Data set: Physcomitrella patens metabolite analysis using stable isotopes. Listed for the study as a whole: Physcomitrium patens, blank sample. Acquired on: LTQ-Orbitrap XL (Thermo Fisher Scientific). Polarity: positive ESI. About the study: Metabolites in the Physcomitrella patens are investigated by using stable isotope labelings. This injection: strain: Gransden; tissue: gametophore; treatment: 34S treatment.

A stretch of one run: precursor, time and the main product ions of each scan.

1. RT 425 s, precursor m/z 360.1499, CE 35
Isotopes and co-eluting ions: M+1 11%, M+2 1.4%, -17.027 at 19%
pk 350.9714 2, pk 342.7032 100, pk 324.8524 83, pk 324.1520 20, pk 322.9533 2, pk 306.9025 10, pk 300.2037 5, pk 294.2039 2, pk 288.9780 11, pk 288.2639 3, pk 276.8006 7, pk 270.1696 13, pk 259.0420 4, pk 244.1757 3, pk 198.2002 6, pk 180.0701 6, pk 163.0742 5, pk 144.9817 3, pk 127.0909 2

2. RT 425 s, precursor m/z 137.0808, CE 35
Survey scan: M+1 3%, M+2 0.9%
pk 127.9855 13, pk 122.0157 3, pk 120.0306 4, pk 118.9987 67, pk 114.1329 9, pk 110.0163 9, pk 108.9670 75, pk 107.1203 4, pk 100.9729 73, pk 96.1190 2, pk 95.0153 100, pk 93.0726 11, pk 91.0367 13, pk 83.0666 6, pk 81.0783 76, pk 66.9983 3, pk 56.9729 6

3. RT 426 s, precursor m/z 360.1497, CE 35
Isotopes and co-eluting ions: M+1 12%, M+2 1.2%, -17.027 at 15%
pk 350.7293 2, pk 342.8250 79, pk 342.2017 21, pk 324.7615 100, pk 306.9919 9, pk 306.3825 4, pk 300.1737 4, pk 295.2422 5, pk 289.0341 10, pk 279.1161 2, pk 277.0447 2, pk 271.1851 2, pk 270.1576 11, pk 259.1243 2, pk 244.1041 2, pk 198.1314 6, pk 180.0412 5, pk 163.0482 4, pk 145.0577 2, pk 127.1264 3

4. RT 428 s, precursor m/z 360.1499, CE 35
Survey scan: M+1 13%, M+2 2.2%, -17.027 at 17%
pk 350.8577 2, pk 342.6805 99, pk 324.7807 100, pk 323.6910 7, pk 306.9157 10, pk 306.1774 3, pk 300.2010 4, pk 294.0576 2, pk 289.0949 9, pk 288.3384 2, pk 276.8301 4, pk 271.1390 2, pk 270.1487 9, pk 259.1086 3, pk 244.2218 3, pk 198.1966 5, pk 180.0597 5, pk 162.9189 4, pk 127.0420 3

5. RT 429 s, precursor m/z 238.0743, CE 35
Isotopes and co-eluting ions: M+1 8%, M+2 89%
pk 221.0143 4, pk 220.0259 100, pk 202.0861 23, pk 180.1146 2

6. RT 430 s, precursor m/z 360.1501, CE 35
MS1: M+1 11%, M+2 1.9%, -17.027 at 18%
pk 342.7017 100, pk 341.6791 2, pk 341.0281 4, pk 324.8665 94, pk 323.8640 11, pk 307.0227 10, pk 306.1545 3, pk 300.1129 5, pk 288.8940 12, pk 276.7780 5, pk 270.1696 10, pk 259.1897 2, pk 244.1711 3, pk 198.1974 6, pk 180.0301 6, pk 162.9635 4, pk 145.0828 2, pk 127.0190 2

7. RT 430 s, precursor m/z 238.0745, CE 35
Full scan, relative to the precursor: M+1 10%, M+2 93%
pk 221.0277 4, pk 220.0332 100, pk 202.1152 24, pk 180.0128 2

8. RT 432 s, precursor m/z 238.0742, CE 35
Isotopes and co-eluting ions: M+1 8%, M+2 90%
pk 221.0146 3, pk 220.0395 100, pk 202.0719 23, pk 180.1015 3

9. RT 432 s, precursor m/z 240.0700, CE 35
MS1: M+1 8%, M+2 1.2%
pk 223.0737 3, pk 222.0829 100, pk 204.0691 23, pk 182.0328 2

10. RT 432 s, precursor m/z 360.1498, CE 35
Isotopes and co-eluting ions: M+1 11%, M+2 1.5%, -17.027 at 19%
pk 342.7545 100, pk 341.9315 5, pk 341.2932 4, pk 324.8169 96, pk 324.0514 18, pk 306.9969 9, pk 306.3044 5, pk 288.9073 12, pk 276.6984 5, pk 270.1954 9, pk 258.9329 4, pk 198.2085 5, pk 180.0202 5, pk 162.9805 4, pk 127.0768 2

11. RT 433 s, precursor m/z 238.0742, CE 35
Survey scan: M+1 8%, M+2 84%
pk 221.0945 3, pk 220.0719 100, pk 202.0682 23, pk 180.1554 2

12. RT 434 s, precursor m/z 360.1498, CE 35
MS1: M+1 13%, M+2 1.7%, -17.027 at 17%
pk 342.7489 100, pk 341.6634 9, pk 324.8577 98, pk 323.9952 17, pk 307.0184 9, pk 306.3245 3, pk 300.0575 4, pk 295.3560 5, pk 289.0301 10, pk 270.1145 9, pk 259.0121 4, pk 198.2006 5, pk 180.0823 4, pk 162.9533 4, pk 145.0569 2, pk 127.1397 3

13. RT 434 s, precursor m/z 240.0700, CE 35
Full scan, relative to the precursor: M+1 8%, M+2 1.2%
pk 223.1405 4, pk 222.0867 100, pk 204.0653 22, pk 182.1735 2

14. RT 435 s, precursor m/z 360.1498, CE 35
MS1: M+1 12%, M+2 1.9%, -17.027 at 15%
pk 342.7610 100, pk 342.0310 10, pk 341.3915 6, pk 324.9031 98, pk 324.1063 22, pk 306.9137 10, pk 306.2778 4, pk 300.0635 3, pk 289.0222 12, pk 276.7127 7, pk 270.1781 7, pk 258.9810 3, pk 198.1274 6, pk 180.0278 6, pk 162.9415 3, pk 145.0052 2, pk 127.1271 3

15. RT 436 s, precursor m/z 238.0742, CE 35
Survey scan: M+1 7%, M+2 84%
pk 221.0166 5, pk 220.0134 100, pk 202.1003 24, pk 180.0664 2

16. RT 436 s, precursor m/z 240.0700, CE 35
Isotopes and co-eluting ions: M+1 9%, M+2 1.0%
pk 223.1172 4, pk 222.0611 100, pk 204.0479 23, pk 182.0503 2, pk 122.0272 2

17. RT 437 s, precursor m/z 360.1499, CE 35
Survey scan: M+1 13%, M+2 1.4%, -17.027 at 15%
pk 342.7093 93, pk 324.7950 100, pk 323.7504 8, pk 306.9011 9, pk 306.2283 3, pk 300.1267 2, pk 295.3654 5, pk 288.9044 13, pk 270.1713 7, pk 258.8818 3, pk 179.9986 5, pk 162.9858 4, pk 127.0787 2

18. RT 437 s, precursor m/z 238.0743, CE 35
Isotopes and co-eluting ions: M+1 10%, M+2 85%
pk 221.1184 5, pk 220.0496 100, pk 202.0830 23, pk 180.0775 2

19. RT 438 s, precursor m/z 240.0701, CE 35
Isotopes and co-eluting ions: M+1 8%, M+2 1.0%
pk 223.0555 6, pk 222.0331 100, pk 204.1417 23, pk 182.0054 2, pk 122.1224 2

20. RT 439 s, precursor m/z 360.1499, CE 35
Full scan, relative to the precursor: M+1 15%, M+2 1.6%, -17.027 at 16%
pk 342.6992 100, pk 324.9174 80, pk 324.3127 30, pk 306.7710 12, pk 295.3553 4, pk 289.1050 11, pk 276.7658 7, pk 270.1732 6, pk 259.0352 3, pk 198.0678 6, pk 180.0942 6, pk 163.0588 4, pk 145.0274 2, pk 127.1211 2

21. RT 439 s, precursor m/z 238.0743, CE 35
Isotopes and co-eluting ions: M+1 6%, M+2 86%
pk 221.0423 6, pk 220.0911 100, pk 202.0590 24, pk 180.2175 2, pk 120.0269 2

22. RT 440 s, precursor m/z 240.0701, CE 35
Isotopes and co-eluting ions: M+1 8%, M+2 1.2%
pk 223.1109 6, pk 222.0880 100, pk 204.0832 23, pk 182.1588 3

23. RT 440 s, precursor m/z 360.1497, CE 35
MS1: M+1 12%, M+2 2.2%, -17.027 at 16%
pk 342.7342 100, pk 341.9755 6, pk 341.2691 7, pk 324.8770 96, pk 324.1981 28, pk 306.9596 11, pk 295.2968 4, pk 288.8546 14, pk 276.7854 5, pk 258.9254 3, pk 198.1015 7, pk 180.0184 5, pk 163.0498 3

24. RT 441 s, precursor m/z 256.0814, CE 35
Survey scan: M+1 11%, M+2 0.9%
pk 124.0278 100

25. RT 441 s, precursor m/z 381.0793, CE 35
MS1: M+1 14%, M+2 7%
pk 372.3217 2, pk 364.1117 3, pk 363.0079 100, pk 345.2772 4, pk 337.1842 4, pk 335.0932 5, pk 321.1834 6, pk 258.1156 4, pk 253.1205 3, pk 252.1531 23, pk 251.2123 3, pk 234.2242 5, pk 218.9958 21, pk 212.1011 15, pk 201.1060 21, pk 188.0339 7, pk 180.2234 4

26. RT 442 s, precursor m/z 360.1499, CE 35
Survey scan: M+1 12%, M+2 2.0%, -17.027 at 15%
pk 342.7447 100, pk 341.7843 10, pk 324.8651 90, pk 324.1332 23, pk 306.8008 13, pk 289.0850 11, pk 276.8755 5, pk 270.2993 2, pk 258.9501 2, pk 198.1423 5, pk 180.0807 5, pk 163.0594 3, pk 127.1358 3

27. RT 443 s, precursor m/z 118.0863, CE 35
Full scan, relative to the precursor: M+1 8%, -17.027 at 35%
pk 72.0429 100

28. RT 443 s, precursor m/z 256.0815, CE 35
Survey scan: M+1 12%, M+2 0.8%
pk 124.0773 100

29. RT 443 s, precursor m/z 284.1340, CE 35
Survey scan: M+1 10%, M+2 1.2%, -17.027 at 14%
pk 249.0866 5, pk 105.0467 100, pk 87.0561 20

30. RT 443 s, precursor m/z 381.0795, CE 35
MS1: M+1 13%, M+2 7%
pk 372.0810 2, pk 364.2178 6, pk 363.0558 100, pk 362.4127 4, pk 345.0087 7, pk 337.2521 2, pk 335.1328 3, pk 320.8954 7, pk 319.2149 4, pk 308.2556 2, pk 294.0579 2, pk 291.1128 2, pk 260.0675 2, pk 253.1213 4, pk 252.1886 26, pk 251.1069 3, pk 234.1079 4, pk 219.0969 31, pk 212.2315 21, pk 206.1945 2, pk 200.9178 28, pk 199.2547 2, pk 188.1644 7, pk 167.9096 2

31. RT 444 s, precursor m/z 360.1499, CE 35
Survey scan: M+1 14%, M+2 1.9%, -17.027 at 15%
pk 342.7445 100, pk 341.7854 6, pk 340.9988 3, pk 324.9030 81, pk 324.2003 25, pk 306.8113 11, pk 295.2952 3, pk 289.1792 7, pk 276.7608 5, pk 258.8108 2, pk 198.0962 7, pk 180.0106 5, pk 162.8822 3

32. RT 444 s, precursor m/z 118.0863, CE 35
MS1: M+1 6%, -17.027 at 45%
pk 72.0052 100

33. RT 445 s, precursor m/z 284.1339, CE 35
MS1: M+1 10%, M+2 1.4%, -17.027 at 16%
pk 248.8613 6, pk 105.0400 100, pk 87.0142 20

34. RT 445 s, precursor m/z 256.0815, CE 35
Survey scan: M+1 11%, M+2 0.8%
pk 155.1506 2, pk 124.0548 100

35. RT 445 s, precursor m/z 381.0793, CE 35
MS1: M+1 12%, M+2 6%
pk 371.6885 3, pk 363.0462 100, pk 345.0941 9, pk 337.2121 4, pk 335.0378 3, pk 321.2039 7, pk 319.0885 4, pk 275.0574 3, pk 252.0944 10, pk 247.1802 3, pk 235.1950 3, pk 234.1564 3, pk 219.0618 23, pk 212.2328 4, pk 201.0834 20, pk 188.0275 3

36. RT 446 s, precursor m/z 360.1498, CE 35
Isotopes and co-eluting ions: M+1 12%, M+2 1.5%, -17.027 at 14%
pk 342.9458 83, pk 342.2228 28, pk 341.0532 4, pk 324.7940 100, pk 323.9481 10, pk 306.9112 11, pk 306.2487 2, pk 289.0104 11, pk 276.7945 4, pk 198.1735 6, pk 180.0212 5, pk 162.9650 3

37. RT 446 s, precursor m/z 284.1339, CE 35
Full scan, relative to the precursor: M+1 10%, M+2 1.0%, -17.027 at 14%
pk 264.8828 2, pk 249.1045 3, pk 105.0067 100, pk 87.0014 21

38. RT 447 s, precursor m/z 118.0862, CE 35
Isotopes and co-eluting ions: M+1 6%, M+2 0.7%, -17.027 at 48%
pk 72.0635 100

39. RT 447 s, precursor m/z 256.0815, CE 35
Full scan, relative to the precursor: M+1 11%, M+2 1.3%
pk 124.0409 100

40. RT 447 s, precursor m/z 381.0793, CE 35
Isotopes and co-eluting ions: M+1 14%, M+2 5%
pk 363.1419 100, pk 345.0490 12, pk 336.9862 9, pk 321.2764 6, pk 319.0933 6, pk 309.3091 3, pk 275.0361 8, pk 252.0302 11, pk 251.1865 3, pk 234.0184 2, pk 219.1669 22, pk 212.1480 3, pk 201.0417 17, pk 188.1270 3
